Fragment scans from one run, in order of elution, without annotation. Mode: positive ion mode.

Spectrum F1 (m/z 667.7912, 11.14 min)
strong (>30%): 667.791
weak (<5%): 175.134 186.127 380.247 389.253 409.271 409.770 438.288 447.297 467.312 496.332 505.334 563.379 621.422

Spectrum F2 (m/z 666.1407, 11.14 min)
strong (>30%): 174.071 232.115 380.246 389.254 409.269 438.287 447.296 467.309 467.811 496.333 505.336 563.380 621.417 663.470

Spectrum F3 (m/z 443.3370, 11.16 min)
strong (>30%): 443.336
medium (5-30%): 179.071
weak (<5%): 259.036 389.164 441.323

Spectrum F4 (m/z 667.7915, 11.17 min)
strong (>30%): 667.791
weak (<5%): 117.091 380.248 389.253 409.268 438.291 438.788 447.295 467.309 496.331 505.337 525.860 563.377 621.420

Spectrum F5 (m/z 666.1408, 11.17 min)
strong (>30%): 175.134 186.124 371.246 380.248 389.254 409.269 438.288 447.296 467.311 467.812 496.832 505.334 563.382 621.420

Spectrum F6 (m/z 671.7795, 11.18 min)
strong (>30%): 668.124 668.458 668.794
medium (5-30%): 286.886 667.793 669.115
weak (<5%): 232.115 307.109 505.342 667.443 669.461

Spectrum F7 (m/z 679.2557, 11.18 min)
strong (>30%): 337.106 365.138
medium (5-30%): 338.110 366.142 677.422
weak (<5%): 272.870 288.886 505.339

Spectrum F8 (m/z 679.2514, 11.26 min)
strong (>30%): 337.105 365.136
medium (5-30%): 338.109 366.142 676.791 677.125 677.414
weak (<5%): 437.283 467.310

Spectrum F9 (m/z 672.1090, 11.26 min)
strong (>30%): 668.128 668.461 668.791
medium (5-30%): 249.066 286.882 447.298 505.335 539.264 669.126 669.463 669.927
weak (<5%): 247.044 337.117 655.361

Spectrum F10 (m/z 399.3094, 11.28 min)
strong (>30%): 399.309
medium (5-30%): 115.964 133.976 135.967 248.070 352.673 353.186 353.676 397.293
weak (<5%): 116.972 345.162

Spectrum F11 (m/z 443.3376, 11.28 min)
strong (>30%): 352.680 443.337
medium (5-30%): 344.666 353.180 353.678 354.176 354.678 389.177 399.234 441.325
weak (<5%): 147.119

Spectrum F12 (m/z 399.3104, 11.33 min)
strong (>30%): 399.310
medium (5-30%): 115.962 133.976 352.680
weak (<5%): 116.971

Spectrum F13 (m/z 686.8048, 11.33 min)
strong (>30%): 686.803
medium (5-30%): 409.266 438.287
weak (<5%): 337.102 389.251 409.778 447.290 467.310 467.817 496.330 563.375 621.420 679.473 680.475

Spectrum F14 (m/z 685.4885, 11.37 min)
strong (>30%): 175.133 337.108 380.248 409.272 438.289 447.295 467.306 496.334 505.336 525.361 554.376 563.383 564.381 679.463

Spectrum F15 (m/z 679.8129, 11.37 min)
strong (>30%): 337.107 365.137
medium (5-30%): 117.091 366.141 380.249 409.272 438.292 447.296 467.307 505.333 525.357 676.797 677.133 677.419

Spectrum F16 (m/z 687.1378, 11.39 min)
strong (>30%): 687.138
medium (5-30%): 389.256 438.290 467.309 679.462
weak (<5%): 380.248 409.270 438.789 447.297 496.328 505.338 525.349 563.377 621.423

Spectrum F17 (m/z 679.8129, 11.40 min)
strong (>30%): 337.106 365.137
medium (5-30%): 175.134 338.108 366.143 380.247 389.251 409.270 438.291 447.293 467.312 496.329 505.336 563.384

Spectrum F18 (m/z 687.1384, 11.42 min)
strong (>30%): 687.138
weak (<5%): 380.249 389.250 409.269 438.288 447.294 467.311 496.332 505.334 525.354 554.371 563.377 621.423 679.465

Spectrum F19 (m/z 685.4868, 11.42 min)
strong (>30%): 117.091 175.134 389.250 409.272 409.767 438.290 447.294 467.312 496.335 505.335 525.350 563.379 621.423 679.463

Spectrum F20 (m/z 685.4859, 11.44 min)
strong (>30%): 351.228 389.253 409.268 438.288 447.297 448.304 467.309 467.810 496.334 505.338 525.351 563.381 621.424 679.465

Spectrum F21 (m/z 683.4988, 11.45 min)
strong (>30%): 380.245 389.251 409.269 409.770 438.289 438.796 447.295 467.312 496.332 505.338 525.354 563.375 621.420 679.466

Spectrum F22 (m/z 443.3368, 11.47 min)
strong (>30%): 443.337
medium (5-30%): 115.964 179.070 315.099 389.168 399.238 441.322

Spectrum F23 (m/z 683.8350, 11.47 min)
strong (>30%): 380.245 389.251 409.269 409.769 438.290 438.789 447.290 467.310 467.815 496.331 505.338 563.379 621.421 679.462

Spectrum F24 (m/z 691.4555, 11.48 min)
strong (>30%): 687.807 688.143 688.477
medium (5-30%): 174.072 203.095 307.101 563.377 679.465 687.145 687.471 688.810
weak (<5%): 505.337 621.421 655.365

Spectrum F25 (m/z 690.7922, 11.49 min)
strong (>30%): 687.138 687.473 687.805
medium (5-30%): 686.806 688.140 688.479

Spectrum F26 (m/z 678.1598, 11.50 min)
strong (>30%): 337.106 365.137 409.270
medium (5-30%): 351.227 366.141 380.246 389.254 438.288 447.295 467.310 467.810 496.331 496.837 525.351

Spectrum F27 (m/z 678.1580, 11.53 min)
strong (>30%): 337.105 365.138
medium (5-30%): 117.091 338.108 366.139 380.248 409.269 438.287 438.793 447.297 467.311 496.335 505.332 525.355

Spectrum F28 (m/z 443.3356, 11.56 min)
strong (>30%): 443.338
medium (5-30%): 179.071 389.174 441.316
weak (<5%): 259.030

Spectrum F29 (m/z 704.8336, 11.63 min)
strong (>30%): 365.136
medium (5-30%): 322.204 366.142 371.241 389.255 408.259 409.265 467.312 496.333 525.350 563.376 583.899 621.412 679.466

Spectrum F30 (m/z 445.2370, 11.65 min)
strong (>30%): 443.335 445.238
medium (5-30%): 179.071 315.095 333.109 389.165

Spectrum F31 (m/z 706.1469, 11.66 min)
strong (>30%): 365.138 706.149
medium (5-30%): 366.140 525.352
weak (<5%): 380.246 438.288 438.791 447.296 467.309 496.333 505.340 563.376 621.426 679.463

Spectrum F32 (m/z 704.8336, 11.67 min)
strong (>30%): 365.139
medium (5-30%): 366.142 389.252 409.272 438.289 447.292 467.313 467.816 505.342 525.351 563.376 612.916 621.419 679.458

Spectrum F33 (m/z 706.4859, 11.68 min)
strong (>30%): 706.485
medium (5-30%): 365.137 438.288
weak (<5%): 366.142 371.240 389.251 409.267 438.790 447.300 467.313 496.331 505.335 525.349 679.467

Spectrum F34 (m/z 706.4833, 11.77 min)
strong (>30%): 706.484
medium (5-30%): 365.137
weak (<5%): 366.141 380.244 409.270 438.288 447.294 467.315 496.333 496.830 505.333 554.375 621.418 679.458

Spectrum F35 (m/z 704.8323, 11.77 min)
strong (>30%): 365.136 380.243 409.265 438.289 447.293 467.308 496.334 679.456
medium (5-30%): 389.253 438.791 496.834 505.336 525.351 621.415

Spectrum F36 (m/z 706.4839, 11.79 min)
strong (>30%): 706.485
medium (5-30%): 365.136 438.288
weak (<5%): 117.091 380.250 389.253 409.266 438.790 447.299 467.313 496.331 563.378 621.416 679.464

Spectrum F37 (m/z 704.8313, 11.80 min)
strong (>30%): 365.135 380.246 389.250 409.266 438.290 447.296 467.311 496.333 505.334 621.421
medium (5-30%): 313.201 525.355 563.382 679.464

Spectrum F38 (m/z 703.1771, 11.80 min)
strong (>30%): 365.138 380.251 389.253 409.268 409.772 438.288 447.294 467.310 467.809 496.334 505.336 525.351 621.419 679.462

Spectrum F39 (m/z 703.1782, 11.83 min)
strong (>30%): 365.138 380.247 389.252 409.267 409.771 438.292 447.293 467.309 496.332 505.336 525.348 563.377 621.420 679.463

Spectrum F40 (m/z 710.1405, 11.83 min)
strong (>30%): 706.485 706.819 707.153
medium (5-30%): 365.136 706.151 707.489 707.819
weak (<5%): 366.142

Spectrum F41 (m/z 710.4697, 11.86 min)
strong (>30%): 706.819 707.154 707.487
medium (5-30%): 365.137 366.139 706.484 707.818 708.156

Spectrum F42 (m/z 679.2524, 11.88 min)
strong (>30%): 337.104 365.136
medium (5-30%): 338.110 366.141 677.419
weak (<5%): 243.099

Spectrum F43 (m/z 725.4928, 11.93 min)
strong (>30%): 725.492
medium (5-30%): 505.335

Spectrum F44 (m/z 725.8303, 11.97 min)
strong (>30%): 725.828
medium (5-30%): 467.314
weak (<5%): 351.230 505.337 641.428

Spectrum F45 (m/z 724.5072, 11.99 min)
strong (>30%): 175.129 409.266 438.294 447.292 467.306 496.323 525.350 612.419 679.456

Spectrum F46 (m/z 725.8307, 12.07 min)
strong (>30%): 725.831
weak (<5%): 190.900 409.272 438.786 467.325 496.330

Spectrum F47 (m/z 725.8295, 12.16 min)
strong (>30%): 725.830
weak (<5%): 140.067 226.949 320.859 380.250 409.266 438.787 447.296 496.332 525.351 706.812 707.151 724.240

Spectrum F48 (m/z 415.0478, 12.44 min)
strong (>30%): 149.060
medium (5-30%): 105.033 150.063 150.985 195.008 212.984 239.000 265.017 283.026
weak (<5%): 168.994 176.998 240.003 284.030

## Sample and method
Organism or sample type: Homo sapiens
Acquired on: maXis
Preparation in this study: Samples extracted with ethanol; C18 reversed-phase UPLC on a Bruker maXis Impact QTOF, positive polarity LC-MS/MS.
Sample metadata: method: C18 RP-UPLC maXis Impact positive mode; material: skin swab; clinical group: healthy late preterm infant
